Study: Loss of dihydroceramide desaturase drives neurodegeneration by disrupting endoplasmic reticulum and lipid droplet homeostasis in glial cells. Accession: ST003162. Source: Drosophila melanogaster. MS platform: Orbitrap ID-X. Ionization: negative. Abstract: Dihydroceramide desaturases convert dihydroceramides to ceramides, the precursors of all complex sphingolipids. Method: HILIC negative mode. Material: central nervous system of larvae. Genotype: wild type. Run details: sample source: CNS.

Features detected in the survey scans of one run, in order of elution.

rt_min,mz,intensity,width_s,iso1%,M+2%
5.28,139.051,2.8e3,11,-,-
5.28,122.036,2.6e3,11,-,-
5.28,153.030,2.5e3,28,-,-
5.28,143.071,2.1e3,25,-,-
5.31,350.048,2.1e4,10,11,6
5.31,93.001,1.8e4,8,-,-
5.31,161.045,1.8e4,11,-,-
5.31,276.932,8.6e3,36,-,-
5.31,169.098,6.0e3,10,-,-
5.31,106.041,4.8e3,11,-,-
5.31,272.883,4.6e3,36,-,-
5.31,137.035,4.3e3,30,-,-
5.31,155.046,4.3e3,27,-,-
5.31,195.906,3.4e3,11,-,-
5.31,124.040,3.2e3,32,-,-
5.31,164.071,2.9e3,8,-,-
5.31,123.056,2.7e3,19,-,-
5.31,275.935,2.4e3,25,-,-
5.31,158.047,2.2e3,57,-,-
5.31,135.056,2.0e3,48,-,-
5.31,82.041,2.0e3,44,-,-
5.31,257.925,1.8e3,13,-,-
5.34,154.947,1.4e4,19,-,-
5.34,133.040,5.4e3,15,-,-
5.34,168.050,4.2e3,15,-,-
5.34,137.940,3.7e3,19,-,-
5.34,298.914,2.5e3,19,-,-
5.34,160.025,2.5e3,17,-,-
5.37,124.006,1.7e4,6,-,-
5.37,96.977,9.6e3,34,-,-
5.37,157.123,6.5e3,29,-,-
5.37,130.051,4.6e3,40,-,-
5.37,144.020,3.3e3,60,-,-
5.37,81.046,2.6e3,8,-,-
5.37,171.139,2.5e3,25,-,-
5.37,147.056,1.7e3,59,-,-
5.40,112.051,8.0e3,138,-,-
5.40,124.004,3.2e3,13,-,-
5.40,156.041,3.0e3,23,-,-
5.40,105.046,2.9e3,19,-,-
5.40,96.985,2.3e3,36,-,-
5.40,73.029,2.2e3,19,-,-
5.44,335.095,7.5e3,13,-,-
5.44,79.957,5.0e3,8,-,-
5.44,401.947,3.2e3,11,-,-
5.47,249.022,2.1e4,10,-,-
5.47,271.004,1.7e4,10,-,-
5.47,134.894,1.3e4,8,-,-
5.47,164.000,4.8e3,13,-,-
5.47,98.967,3.2e3,32,-,-
5.47,132.868,1.9e3,17,-,-
5.47,125.009,1.8e3,10,-,-
5.50,199.805,1.2e4,9,-,-
5.50,106.041,5.1e3,34,-,-
5.50,297.973,4.3e3,17,-,-
5.50,111.056,3.9e3,32,-,-
5.50,162.031,3.9e3,30,-,-
5.50,112.004,2.7e3,28,-,-
5.50,106.981,2.5e3,10,-,-
5.50,99.045,2.4e3,15,-,-
5.50,81.046,2.4e3,9,-,-
5.50,146.024,2.0e3,38,-,-
5.50,156.056,1.9e3,9,-,-
5.50,81.953,1.7e3,10,-,-
5.50,143.071,1.7e3,11,-,-
5.53,125.004,2.0e3,8,-,-
5.56,110.025,4.1e3,9,-,-
5.56,115.051,3.5e3,36,-,-
5.59,283.259,7.6e3,13,-,-
5.59,169.098,4.5e3,26,-,-
5.59,145.050,3.8e3,13,-,-
5.59,113.024,2.7e3,17,-,-
5.59,132.030,2.3e3,8,-,-
5.63,89.024,2.2e4,50,-,-
5.63,292.017,6.0e3,9,-,-
5.63,142.051,5.7e3,17,-,-
5.63,171.067,5.6e3,139,-,-
5.63,135.045,5.5e3,39,-,-
5.63,155.046,4.8e3,17,-,-
5.63,172.063,4.8e3,49,-,-
5.63,162.031,4.5e3,31,-,-
5.63,132.929,3.9e3,13,-,-
5.63,129.055,3.7e3,25,-,-
5.63,85.004,3.3e3,11,-,-
5.63,132.056,3.0e3,27,-,-
5.63,217.021,2.9e3,62,-,-
5.63,105.046,2.9e3,15,-,-
5.63,96.985,2.6e3,15,-,-
5.63,202.033,2.5e3,8,-,-
5.63,300.002,2.2e3,8,-,-
5.63,154.062,2.2e3,13,-,-
5.63,123.020,2.2e3,13,-,-
5.63,298.114,2.2e3,8,-,-
5.63,162.067,2.2e3,33,-,-
5.63,164.046,2.1e3,28,-,-
5.63,117.046,1.9e3,46,-,-
5.66,76.970,1.6e4,58,-,-
5.66,96.977,1.5e4,24,-,-
5.66,141.030,6.8e3,30,-,-
5.66,133.041,5.8e3,35,-,-
